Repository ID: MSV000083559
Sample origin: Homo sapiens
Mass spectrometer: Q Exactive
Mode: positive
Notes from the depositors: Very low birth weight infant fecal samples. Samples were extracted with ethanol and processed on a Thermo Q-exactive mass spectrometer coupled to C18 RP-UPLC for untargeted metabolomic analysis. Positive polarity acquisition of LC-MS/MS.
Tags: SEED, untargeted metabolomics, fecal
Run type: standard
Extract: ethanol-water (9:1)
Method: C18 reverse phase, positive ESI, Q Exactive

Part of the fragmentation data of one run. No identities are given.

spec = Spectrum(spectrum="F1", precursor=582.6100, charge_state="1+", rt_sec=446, peakList=[
    (81.0700, 0.046),
    (83.0857, 0.057),
    (90.9766, 0.077),
    (135.1169, 0.043),
    (219.2111, 0.057),
    (226.9523, 0.064),
    (237.2214, 0.068),
    (281.2951, 0.381),
    (282.2782, 1.000),
    (283.2862, 0.174),
    (299.3052, 0.270),
    (311.2944, 0.055),
    (537.5359, 0.191),
    (538.5404, 0.060)
])

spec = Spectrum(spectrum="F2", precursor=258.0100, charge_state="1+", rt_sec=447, peakList=[
    (80.9481, 0.087),
    (87.9771, 1.000),
    (90.9767, 0.084),
    (104.0084, 0.672),
    (105.0037, 0.101),
    (105.0114, 0.021),
    (147.0143, 0.140),
    (148.0094, 0.039),
    (155.9648, 0.039),
    (190.0200, 0.240)
])

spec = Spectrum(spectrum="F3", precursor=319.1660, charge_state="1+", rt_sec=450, peakList=[
    (64.9572, 0.015),
    (64.9776, 0.018),
    (80.9479, 0.023),
    (82.9451, 0.082),
    (84.1208, 0.014),
    (85.0857, 0.013),
    (90.9767, 0.018),
    (182.2113, 0.016),
    (184.8892, 0.146),
    (190.9926, 0.014),
    (213.1143, 0.020),
    (229.0953, 0.014),
    (311.8813, 0.016),
    (319.1664, 1.000)
])

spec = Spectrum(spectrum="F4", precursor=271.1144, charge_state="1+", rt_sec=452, peakList=[
    (90.9767, 0.090),
    (124.0868, 0.101),
    (135.0031, 0.238),
    (148.0872, 0.077),
    (149.0713, 0.065),
    (162.9979, 0.235),
    (184.8884, 0.079),
    (189.1120, 0.025),
    (225.1103, 0.041),
    (230.1402, 1.000),
    (231.1237, 0.390),
    (231.1460, 0.026),
    (254.2476, 0.032),
    (271.1146, 0.945)
])

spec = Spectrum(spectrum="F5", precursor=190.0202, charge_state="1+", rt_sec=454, peakList=[
    (62.9823, 0.058),
    (84.0446, 0.081),
    (87.9771, 0.773),
    (104.0083, 1.000),
    (105.0037, 0.293),
    (107.0604, 0.198),
    (108.9040, 0.059),
    (125.0710, 0.169),
    (148.0868, 0.180),
    (149.0702, 0.060),
    (149.0824, 0.111),
    (150.1028, 0.048),
    (172.0871, 0.122),
    (173.0809, 0.088)
])

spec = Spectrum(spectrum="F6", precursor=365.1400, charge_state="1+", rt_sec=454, peakList=[
    (64.9779, 0.042),
    (90.9767, 0.882),
    (91.9802, 0.145),
    (92.9811, 0.048),
    (133.0602, 0.036),
    (144.1861, 0.035),
    (158.9640, 0.291),
    (159.9675, 0.135),
    (161.0188, 0.055),
    (226.9507, 0.048),
    (273.0978, 0.039),
    (275.9868, 0.047),
    (307.7070, 0.036),
    (365.1354, 1.000)
])

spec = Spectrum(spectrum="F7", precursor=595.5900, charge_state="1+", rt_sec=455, peakList=[
    (59.0609, 1.000),
    (60.0448, 0.022),
    (81.0702, 0.022),
    (95.0854, 0.025),
    (236.2370, 0.076),
    (264.2685, 0.239),
    (265.2713, 0.069),
    (266.2836, 0.029),
    (282.2793, 0.027),
    (284.2953, 0.061),
    (312.3259, 0.029),
    (578.5878, 0.143)
])

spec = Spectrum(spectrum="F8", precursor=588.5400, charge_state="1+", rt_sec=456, peakList=[
    (69.9992, 0.047),
    (80.9483, 0.087),
    (90.9767, 0.318),
    (158.9646, 0.084),
    (216.1783, 0.053),
    (226.9518, 0.054),
    (317.1649, 0.053),
    (331.2639, 0.063),
    (588.5463, 1.000)
])

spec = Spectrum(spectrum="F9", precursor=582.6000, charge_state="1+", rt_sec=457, peakList=[
    (83.0856, 0.034),
    (90.9767, 0.061),
    (158.9641, 0.044),
    (226.9515, 0.065),
    (245.2260, 0.021),
    (263.2367, 0.057),
    (281.2948, 0.331),
    (282.2784, 1.000),
    (283.2827, 0.167),
    (299.3053, 0.258),
    (300.3081, 0.045),
    (537.5361, 0.185),
    (538.5379, 0.060)
])

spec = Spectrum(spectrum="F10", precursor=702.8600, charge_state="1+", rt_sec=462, peakList=[
    (90.9767, 0.488),
    (158.9642, 0.557),
    (226.9517, 1.000),
    (227.9550, 0.035),
    (294.9383, 0.048),
    (362.9265, 0.142),
    (430.9136, 0.027)
])

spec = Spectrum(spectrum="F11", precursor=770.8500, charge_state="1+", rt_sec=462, peakList=[
    (90.9767, 0.464),
    (158.9642, 0.517),
    (226.9517, 1.000),
    (227.9550, 0.035),
    (294.9383, 0.037),
    (362.9265, 0.159),
    (430.9141, 0.063)
])

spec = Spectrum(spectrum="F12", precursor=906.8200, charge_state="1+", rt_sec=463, peakList=[
    (90.9766, 0.286),
    (158.9640, 0.398),
    (226.9516, 1.000),
    (227.9542, 0.021),
    (264.2678, 0.139),
    (286.9910, 0.034),
    (294.9380, 0.029),
    (362.9266, 0.161),
    (430.9131, 0.116)
])

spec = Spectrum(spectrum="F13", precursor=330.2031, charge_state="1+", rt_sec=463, peakList=[
    (57.9353, 0.080),
    (83.0605, 0.101),
    (124.0870, 0.781),
    (148.0870, 0.140),
    (165.1135, 0.634),
    (166.0975, 0.208),
    (182.8885, 0.070),
    (204.8728, 0.115),
    (207.1240, 1.000),
    (208.1275, 0.118),
    (226.8775, 0.310),
    (244.8887, 0.266),
    (266.8730, 0.578),
    (284.8834, 0.360)
])

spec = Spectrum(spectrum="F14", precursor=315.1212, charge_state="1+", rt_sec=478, peakList=[
    (105.0336, 0.165),
    (149.0598, 1.000),
    (150.0631, 0.110),
    (268.0966, 0.134),
    (269.1000, 0.032),
    (286.1063, 0.063)
])

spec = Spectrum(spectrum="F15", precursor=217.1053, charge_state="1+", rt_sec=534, peakList=[
    (56.9653, 0.023),
    (83.0491, 0.023),
    (111.0441, 0.086),
    (129.0544, 0.025),
    (131.0014, 0.145),
    (149.0122, 0.397),
    (155.0705, 0.145),
    (157.0258, 0.095),
    (167.0231, 0.104),
    (173.0805, 0.096),
    (177.0069, 0.260),
    (194.9432, 0.175),
    (195.0176, 0.061),
    (217.1050, 1.000)
])
